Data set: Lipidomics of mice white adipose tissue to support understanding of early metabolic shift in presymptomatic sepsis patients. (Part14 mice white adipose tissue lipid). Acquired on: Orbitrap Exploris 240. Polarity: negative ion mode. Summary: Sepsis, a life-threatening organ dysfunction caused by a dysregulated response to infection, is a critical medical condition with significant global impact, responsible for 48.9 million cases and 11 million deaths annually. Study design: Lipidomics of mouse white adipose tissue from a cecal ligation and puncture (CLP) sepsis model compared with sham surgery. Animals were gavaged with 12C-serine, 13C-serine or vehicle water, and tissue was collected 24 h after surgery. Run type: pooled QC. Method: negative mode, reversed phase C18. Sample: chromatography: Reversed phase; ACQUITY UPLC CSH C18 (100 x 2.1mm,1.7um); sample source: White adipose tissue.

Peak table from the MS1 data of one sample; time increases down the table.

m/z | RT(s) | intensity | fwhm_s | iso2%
1125.211 | 842 | 5.2e5 | 4 | -
1015.088 | 842 | 4.4e5 | 4 | -
637.589 | 842 | 3.8e5 | 4 | -
1013.088 | 842 | 3.4e5 | 4 | -
1016.198 | 843 | 3.7e5 | 6 | -
811.126 | 843 | 5.0e5 | 4 | 45
235.926 | 844 | 5.5e5 | 13 | -
696.615 | 844 | 5.2e5 | 3 | -
711.631 | 845 | 6.5e5 | 5 | -
1367.148 | 845 | 2.0e6 | 28 | -
1371.151 | 845 | 1.6e6 | 29 | -
595.099 | 845 | 5.4e5 | 4 | -
818.158 | 845 | 3.3e5 | 8 | -
1278.299 | 846 | 1.0e6 | 5 | 91
1277.298 | 846 | 6.8e5 | 3 | -
1215.130 | 846 | 6.7e5 | 6 | -
1401.230 | 846 | 5.5e5 | 6 | -
1214.127 | 846 | 5.2e5 | 6 | -
954.122 | 846 | 3.9e5 | 7 | -
698.586 | 847 | 3.2e6 | 4 | 40
1229.204 | 847 | 2.6e6 | 5 | 96
662.608 | 847 | 1.5e6 | 4 | -
725.605 | 847 | 1.4e6 | 3 | -
935.111 | 847 | 1.3e6 | 5 | 70
776.602 | 847 | 1.3e6 | 4 | -
1181.196 | 847 | 6.4e5 | 3 | -
1329.193 | 847 | 6.1e5 | 17 | -
1183.197 | 847 | 5.9e5 | 5 | 72
955.121 | 847 | 3.9e5 | 7 | -
953.120 | 847 | 3.8e5 | 6 | -
1225.222 | 847 | 3.7e5 | 3 | -
1153.188 | 847 | 2.8e6 | 5 | 55
1101.191 | 847 | 2.1e6 | 10 | -
1151.191 | 847 | 1.7e6 | 6 | -
1373.164 | 847 | 5.8e5 | 8 | 48
1204.099 | 847 | 4.0e5 | 5 | -
1174.205 | 847 | 3.6e5 | 9 | -
1139.243 | 847 | 3.4e5 | 3 | 101
682.599 | 848 | 1.7e6 | 4 | -
435.082 | 848 | 6.1e5 | 3 | -
1343.159 | 848 | 4.5e5 | 5 | -
842.672 | 848 | 4.0e5 | 4 | -
1421.171 | 848 | 3.9e5 | 6 | -
672.570 | 848 | 3.5e5 | 5 | -
1243.238 | 849 | 1.5e6 | 3 | 72
1319.256 | 849 | 1.3e6 | 3 | -
1322.251 | 849 | 1.1e6 | 3 | -
995.077 | 849 | 1.1e6 | 5 | -
997.077 | 849 | 1.1e6 | 4 | -
1242.237 | 849 | 1.1e6 | 3 | -
389.076 | 849 | 1.0e6 | 6 | -
1241.237 | 849 | 8.5e5 | 3 | -
1345.160 | 849 | 7.2e5 | 5 | 69
1285.193 | 849 | 6.9e5 | 3 | 55
521.082 | 849 | 3.2e6 | 4 | 31
1362.210 | 849 | 4.0e5 | 5 | 78
611.133 | 850 | 1.1e6 | 3 | -
1145.202 | 850 | 9.5e5 | 4 | -
1143.207 | 850 | 7.8e5 | 4 | -
1071.167 | 850 | 6.6e5 | 10 | -
1147.202 | 850 | 3.9e5 | 6 | -
1145.095 | 851 | 1.7e6 | 8 | -
1402.182 | 851 | 1.7e6 | 6 | 69
1270.229 | 851 | 1.6e6 | 10 | -
1102.188 | 851 | 1.4e6 | 8 | -
595.100 | 851 | 1.0e6 | 3 | -
1191.101 | 851 | 6.9e5 | 5 | 100
1010.130 | 851 | 6.9e5 | 6 | 66
1191.232 | 851 | 3.6e6 | 5 | 45
1323.115 | 851 | 2.2e6 | 5 | 55
1428.117 | 851 | 1.6e6 | 20 | -
1347.322 | 851 | 1.6e6 | 4 | -
791.142 | 851 | 1.3e6 | 5 | -
1407.180 | 851 | 6.1e5 | 5 | -
1208.068 | 851 | 4.1e5 | 7 | -
1334.305 | 851 | 3.8e5 | 4 | -
849.662 | 851 | 3.8e5 | 5 | -
440.889 | 851 | 3.8e5 | 5 | -
1418.249 | 851 | 3.3e5 | 20 | -
1389.313 | 852 | 3.2e6 | 4 | -
203.087 | 852 | 2.8e6 | 4 | -
1100.273 | 852 | 2.7e6 | 4 | 57
298.046 | 852 | 2.5e6 | 4 | -
1357.188 | 852 | 2.4e6 | 18 | -
1099.273 | 852 | 2.2e6 | 4 | -
299.043 | 852 | 1.8e6 | 4 | -
1321.537 | 852 | 1.7e6 | 3 | -
1395.295 | 852 | 1.3e6 | 6 | -
1377.244 | 852 | 1.2e6 | 3 | -
803.196 | 852 | 8.3e5 | 5 | 65
203.074 | 852 | 8.0e5 | 4 | -
678.604 | 852 | 8.0e5 | 3 | -
1473.122 | 852 | 7.8e5 | 6 | -
330.838 | 852 | 7.2e5 | 3 | -
951.163 | 852 | 6.4e5 | 6 | -
206.997 | 852 | 6.1e5 | 3 | -
330.589 | 852 | 5.7e5 | 3 | -
1335.303 | 852 | 5.7e5 | 3 | -
995.664 | 852 | 5.6e5 | 4 | -
1419.149 | 852 | 5.0e5 | 9 | -
330.338 | 852 | 4.9e5 | 3 | -
331.087 | 852 | 4.8e5 | 3 | -
862.654 | 852 | 4.5e5 | 7 | -
793.142 | 852 | 4.2e5 | 5 | -
673.098 | 852 | 4.0e5 | 6 | -
1438.163 | 852 | 3.9e5 | 4 | -
879.135 | 852 | 3.8e5 | 14 | -
1414.152 | 853 | 2.7e6 | 5 | 82
445.085 | 853 | 1.8e6 | 4 | -
1413.149 | 853 | 1.6e6 | 6 | -
1430.117 | 853 | 1.5e6 | 18 | -
951.233 | 853 | 1.5e6 | 5 | 86
1475.123 | 853 | 1.3e6 | 5 | 45
927.677 | 853 | 1.1e6 | 6 | -
1375.248 | 853 | 8.8e5 | 3 | -
671.099 | 853 | 7.6e5 | 5 | -
1041.212 | 853 | 7.2e5 | 5 | -
1365.210 | 853 | 6.8e5 | 16 | -
730.178 | 853 | 5.6e5 | 5 | -
1443.180 | 853 | 4.8e5 | 5 | -
315.058 | 853 | 4.4e5 | 3 | -
226.966 | 853 | 4.3e5 | 9 | -
872.637 | 853 | 3.4e5 | 5 | -
1337.266 | 853 | 2.6e6 | 5 | -
1129.264 | 853 | 1.6e6 | 4 | 97
1427.113 | 853 | 1.1e6 | 19 | -
446.085 | 853 | 9.2e5 | 3 | -
817.157 | 853 | 7.3e5 | 8 | 58
1432.120 | 853 | 6.9e5 | 18 | -
727.107 | 853 | 6.6e5 | 8 | -
447.082 | 853 | 5.9e5 | 3 | -
1351.319 | 854 | 9.7e5 | 6 | 96
1418.152 | 854 | 8.4e5 | 13 | -
1405.187 | 854 | 8.2e5 | 7 | -
1396.291 | 854 | 4.9e5 | 7 | -
1410.216 | 855 | 1.0e6 | 7 | -
1420.244 | 855 | 8.5e5 | 7 | 88
888.669 | 855 | 5.0e5 | 5 | -
1453.261 | 855 | 3.4e5 | 5 | -
1428.325 | 855 | 3.3e5 | 7 | 106
872.683 | 855 | 1.1e6 | 4 | -
596.100 | 855 | 4.6e5 | 10 | -
1445.246 | 856 | 1.4e6 | 5 | 66
1326.200 | 856 | 1.2e6 | 8 | -
1363.209 | 856 | 1.0e6 | 12 | -
1325.203 | 856 | 7.5e5 | 6 | -
1287.189 | 856 | 5.5e5 | 3 | -
1243.241 | 856 | 4.7e5 | 6 | 86
893.155 | 857 | 3.0e6 | 7 | 76
1143.206 | 857 | 9.5e5 | 3 | -
1163.162 | 857 | 7.6e5 | 6 | -
1285.192 | 857 | 7.3e5 | 12 | -
1283.194 | 857 | 5.2e5 | 6 | -
1472.346 | 857 | 4.3e5 | 5 | -
1433.117 | 857 | 3.9e5 | 14 | -
938.686 | 857 | 3.7e5 | 4 | -
749.587 | 857 | 1.6e6 | 4 | -
803.105 | 857 | 1.2e6 | 8 | 63
1144.207 | 857 | 1.1e6 | 3 | 58
1278.208 | 857 | 7.9e5 | 5 | -
1257.288 | 858 | 1.0e6 | 5 | 101
1276.212 | 858 | 5.6e5 | 5 | -
1287.248 | 858 | 4.6e5 | 3 | 62
1185.327 | 858 | 4.5e5 | 3 | 84
1271.180 | 858 | 4.4e5 | 4 | -
1258.150 | 858 | 7.3e5 | 5 | 84
1373.161 | 858 | 5.4e5 | 10 | -
1281.283 | 858 | 5.1e5 | 14 | -
1256.145 | 858 | 4.6e5 | 3 | -
1359.187 | 859 | 7.4e5 | 9 | -
1279.205 | 859 | 4.0e5 | 5 | -
1307.276 | 860 | 1.4e6 | 4 | -
710.631 | 860 | 2.0e6 | 5 | 13
700.601 | 860 | 7.0e5 | 4 | 34
206.973 | 861 | 5.8e5 | 12 | -
1435.216 | 861 | 4.1e5 | 12 | -
1437.212 | 861 | 3.7e5 | 10 | -
682.591 | 862 | 9.4e5 | 4 | 36
1384.274 | 862 | 6.1e5 | 3 | 98
709.610 | 862 | 5.7e5 | 4 | -
1348.158 | 862 | 4.0e5 | 9 | -
914.686 | 862 | 3.6e5 | 5 | -
722.630 | 862 | 2.4e6 | 4 | 14
712.601 | 862 | 7.4e5 | 3 | 41
1421.168 | 862 | 7.2e5 | 10 | -
1343.160 | 862 | 5.8e5 | 7 | -
1355.290 | 862 | 4.8e5 | 11 | -
1383.278 | 862 | 4.2e5 | 3 | -
856.688 | 863 | 1.3e6 | 4 | 18
666.604 | 864 | 1.6e6 | 4 | 13
1345.160 | 864 | 1.0e6 | 8 | 73
1436.214 | 864 | 4.1e5 | 10 | -
1434.218 | 864 | 3.4e5 | 5 | -
656.575 | 864 | 3.4e5 | 4 | -
696.614 | 864 | 1.3e6 | 4 | -
1357.281 | 864 | 8.3e5 | 8 | 54
1225.225 | 864 | 7.3e5 | 4 | 69
1286.191 | 864 | 6.5e5 | 11 | 46
1223.224 | 864 | 4.4e5 | 5 | -
861.705 | 864 | 4.4e5 | 5 | -
